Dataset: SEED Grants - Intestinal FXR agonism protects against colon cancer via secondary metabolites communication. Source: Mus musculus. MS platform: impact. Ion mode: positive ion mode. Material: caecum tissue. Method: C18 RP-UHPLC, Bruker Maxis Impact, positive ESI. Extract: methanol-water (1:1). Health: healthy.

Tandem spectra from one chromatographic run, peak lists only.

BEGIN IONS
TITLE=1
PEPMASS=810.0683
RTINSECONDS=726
380.2454 69
409.2656 66
438.2869 75
467.3069 78
496.3295 87
512.6761 64
525.3507 76
554.3700 100
583.3909 89
612.4146 77
641.4327 86
641.9329 64
670.4516 67
728.4973 70
END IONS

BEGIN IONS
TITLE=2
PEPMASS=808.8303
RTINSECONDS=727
380.2411 56
409.2653 84
438.2875 100
454.9646 53
467.3091 63
473.9791 54
496.3287 82
525.3511 67
554.3720 62
583.3901 73
612.4152 82
641.4343 73
670.4582 58
795.5504 52
END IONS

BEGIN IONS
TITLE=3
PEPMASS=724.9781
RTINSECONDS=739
582.0164 9
602.0243 4
637.9470 5
663.9570 4
681.9584 10
683.9526 22
685.9492 7
701.9603 100
702.9659 16
703.9609 37
704.9627 6
711.9538 15
713.9540 5
724.9732 3
END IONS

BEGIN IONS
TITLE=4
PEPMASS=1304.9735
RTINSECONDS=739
683.9520 18
684.9616 2
685.9528 8
701.9610 100
702.9632 12
703.9571 45
704.9576 4
711.9587 13
713.9608 5
1304.9694 20
END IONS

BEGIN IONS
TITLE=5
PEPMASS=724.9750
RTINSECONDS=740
582.0117 9
602.0242 9
637.9500 4
663.9493 4
681.9588 10
683.9495 26
685.9464 8
701.9622 100
702.9614 17
703.9601 44
704.9584 4
711.9540 10
713.9563 4
724.9791 3
END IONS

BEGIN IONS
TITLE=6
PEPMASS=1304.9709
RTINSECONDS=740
681.9515 3
683.9505 19
684.9604 2
685.9464 7
701.9601 100
702.9633 14
703.9600 39
704.9603 4
711.9545 8
713.9504 2
1304.9666 16
END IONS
